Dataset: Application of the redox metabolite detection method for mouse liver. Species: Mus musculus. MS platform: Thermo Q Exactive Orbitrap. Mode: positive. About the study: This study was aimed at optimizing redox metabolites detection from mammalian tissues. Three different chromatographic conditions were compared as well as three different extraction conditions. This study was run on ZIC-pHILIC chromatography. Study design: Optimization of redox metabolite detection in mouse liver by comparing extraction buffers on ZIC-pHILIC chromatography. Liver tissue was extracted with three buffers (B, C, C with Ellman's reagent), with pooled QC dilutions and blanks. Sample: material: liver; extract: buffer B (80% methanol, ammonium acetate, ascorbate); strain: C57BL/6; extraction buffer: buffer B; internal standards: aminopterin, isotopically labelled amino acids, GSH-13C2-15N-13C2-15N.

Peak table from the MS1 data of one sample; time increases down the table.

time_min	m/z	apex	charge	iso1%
9.02	605.172	8.9e4	-	-
9.02	398.020	7.5e4	-	-
9.02	760.581	7.4e4	-	-
9.02	215.157	6.5e4	-	-
9.02	86.096	5.9e4	-	-
9.02	119.035	5.7e4	-	-
9.02	320.090	5.5e4	-	-
9.02	611.183	5.2e4	-	-
9.02	361.087	5.1e4	-	-
9.02	106.086	4.8e4	-	-
9.02	85.028	4.6e4	-	-
9.02	386.025	4.2e4	-	-
9.05	284.106	1.4e5	-	-
9.05	198.097	1.3e5	-	-
9.05	98.984	1.3e5	-	-
9.05	229.118	8.6e4	-	-
9.05	97.027	7.2e4	-	-
9.05	452.044	6.9e4	-	-
9.05	304.248	6.2e4	-	-
9.05	87.017	6.1e4	-	-
9.05	151.112	3.5e4	-	-
9.07	126.028	1.3e5	-	-
9.07	130.043	1.1e5	-	-
9.07	400.028	8.4e4	-	-
9.07	870.105	7.8e4	-	-
9.07	374.064	7.7e4	-	-
9.07	143.081	3.0e4	-	-
9.10	241.154	6.4e4	-	-
9.10	314.136	5.9e4	-	-
9.10	90.091	5.3e4	-	-
9.10	517.120	4.5e4	-	-
9.10	159.076	4.4e4	-	-
9.10	112.039	3.7e4	-	-
9.10	614.095	3.7e4	-	-
9.12	876.107	1.2e5	-	-
9.12	217.129	1.2e5	-	-
9.12	147.028	7.0e4	-	-
9.12	137.059	4.6e4	-	-
9.12	80.964	3.6e4	-	-
9.12	123.117	3.4e4	-	-
9.15	273.018	1.6e5	-	-
9.15	585.554	1.1e5	-	-
9.15	753.089	9.9e4	-	-
9.15	282.221	9.2e4	-	-
9.15	130.010	8.0e4	-	-
9.15	367.149	7.6e4	-	-
9.15	247.092	7.0e4	-	-
9.15	518.092	6.5e4	-	-
9.15	107.070	5.1e4	-	-
9.15	878.103	5.0e4	-	-
9.15	789.043	4.6e4	-	-
9.15	166.097	3.8e4	-	-
9.15	85.897	3.6e4	-	-
9.15	85.896	3.0e4	-	-
9.17	127.019	1.5e5	-	-
9.17	126.015	6.9e4	-	-
9.17	75.093	6.7e4	-	-
9.17	378.046	5.7e4	-	-
9.17	647.134	5.5e4	-	-
9.17	117.102	4.6e4	-	-
9.17	142.123	4.6e4	-	-
9.17	141.091	4.3e4	-	-
9.17	708.487	3.7e4	-	-
9.17	126.091	3.5e4	-	-
9.17	223.063	3.0e4	-	-
9.20	204.123	1.6e5	-	-
9.20	110.027	1.3e5	-	-
9.20	190.118	1.2e5	-	-
9.20	204.995	7.6e4	-	-
9.20	582.590	7.5e4	-	-
9.20	539.016	6.7e4	-	-
9.20	380.241	6.1e4	-	-
9.20	684.201	6.0e4	-	-
9.20	710.568	5.9e4	-	-
9.20	914.056	5.9e4	-	-
9.20	253.180	4.5e4	-	-
9.20	186.160	3.9e4	-	-
9.20	280.104	3.8e4	-	-
9.20	74.113	3.6e4	-	-
9.20	225.196	3.1e4	-	-
9.20	287.221	3.0e4	-	-
9.22	522.120	1.3e5	-	-
9.22	246.022	9.0e4	-	-
9.22	670.044	6.2e4	-	-
9.22	424.363	5.9e4	-	-
9.22	468.389	5.6e4	-	-
9.22	174.992	5.0e4	-	-
9.22	327.252	4.6e4	-	-
9.22	357.283	4.1e4	-	-
9.22	150.000	3.6e4	-	-
9.25	420.015	1.6e5	-	-
9.25	545.030	7.5e4	-	-
9.25	85.048	7.4e4	-	-
9.25	817.039	6.1e4	-	-
9.25	319.149	5.8e4	-	-
9.25	128.082	4.9e4	-	-
9.25	421.321	4.8e4	-	-
9.25	82.014	3.8e4	-	-
9.25	186.185	3.5e4	-	-
9.25	125.096	3.4e4	-	-
9.27	73.790	1.5e5	-	-
9.27	914.144	1.4e5	-	-
9.27	789.130	1.1e5	-	-
9.27	73.789	1.1e5	-	-
9.27	295.000	8.7e4	-	-
9.27	936.125	7.6e4	-	-
9.27	544.103	6.9e4	-	-
9.27	230.044	6.7e4	-	-
9.27	435.052	6.4e4	-	-
9.27	524.056	6.3e4	-	-
9.27	250.188	5.7e4	-	-
9.27	130.058	5.4e4	-	-
9.27	225.054	4.5e4	-	-
9.27	189.018	3.7e4	-	-
9.27	252.123	3.5e4	-	-
9.30	130.056	1.6e5	-	-
9.30	811.111	1.3e5	-	-
9.30	428.036	9.6e4	-	-
9.30	316.054	7.8e4	-	-
9.30	316.982	7.6e4	-	-
9.30	419.087	7.3e4	-	-
9.30	441.997	6.4e4	-	-
9.30	441.069	5.5e4	-	-
9.30	244.165	4.4e4	-	-
9.30	164.128	4.3e4	-	-
9.30	178.035	3.9e4	-	-
9.30	417.040	3.7e4	-	-
9.30	157.170	3.5e4	-	-
9.30	73.901	3.3e4	-	-
9.30	122.060	2.6e4	-	-
9.32	235.128	1.6e5	-	-
9.32	272.171	1.1e5	-	-
9.32	129.139	6.9e4	-	-
9.32	226.050	5.1e4	-	-
9.32	294.227	4.9e4	-	-
9.32	273.051	4.6e4	-	-
9.32	241.154	4.2e4	-	-
9.32	156.138	4.0e4	-	-
9.32	120.044	3.6e4	-	-
9.32	99.055	3.5e4	-	-
9.32	81.045	3.4e4	-	-
9.32	476.322	3.2e4	-	-
9.35	191.040	1.6e5	-	-
9.35	267.097	6.5e4	-	-
9.35	580.102	5.6e4	-	-
9.35	177.123	5.3e4	-	-
9.35	185.960	5.0e4	-	-
9.35	178.059	4.5e4	-	-
9.35	135.080	4.1e4	-	-
9.35	160.181	3.0e4	-	-
9.35	217.107	3.0e4	-	-
9.35	211.169	2.5e4	-	-
9.37	499.052	6.5e4	-	-
9.37	471.052	6.5e4	-	-
9.37	708.079	6.4e4	-	-
9.37	614.482	2.7e4	-	-
9.42	348.089	5.4e4	-	-
9.42	214.180	4.2e4	-	-
9.42	758.220	2.9e4	-	-
9.42	111.055	2.7e4	-	-
9.42	448.349	2.0e4	-	-
9.45	326.108	1.1e5	-	-
9.45	387.063	8.9e4	-	-
9.45	288.074	6.7e4	-	-
9.45	290.087	5.9e4	-	-
9.45	345.126	5.8e4	-	-
9.45	409.046	5.3e4	-	-
9.45	784.151	5.3e4	-	-
9.45	246.181	5.1e4	-	-
9.45	114.066	4.0e4	-	-
9.47	368.019	5.0e4	-	-
9.47	364.048	4.7e4	-	-
9.47	232.169	4.2e4	-	-
9.47	354.050	3.7e4	-	-
9.47	204.134	3.6e4	-	-
9.47	178.131	2.3e4	-	-
9.50	366.144	1.1e5	-	-
9.50	386.067	1.1e5	-	-
9.50	307.947	1.1e5	-	-
9.50	245.059	1.0e5	-	-
9.50	77.022	7.1e4	-	-
9.50	142.032	6.7e4	-	-
9.50	175.108	5.6e4	-	-
9.50	290.079	5.5e4	-	-
9.50	588.446	4.5e4	-	-
9.50	393.068	4.5e4	-	-
9.50	132.102	4.4e4	-	-
9.50	676.105	3.7e4	-	-
9.50	70.795	3.7e4	-	-
9.50	183.102	3.5e4	-	-
9.50	134.081	3.4e4	-	-
9.50	364.010	3.1e4	-	-
9.50	297.057	3.0e4	-	-
9.50	685.201	2.9e4	-	-
9.50	194.175	2.4e4	-	-
9.52	162.022	1.6e5	-	-
9.52	519.179	1.5e5	1	28
9.52	291.064	1.0e5	-	-
9.52	288.119	8.7e4	-	-
9.52	380.112	6.8e4	-	-
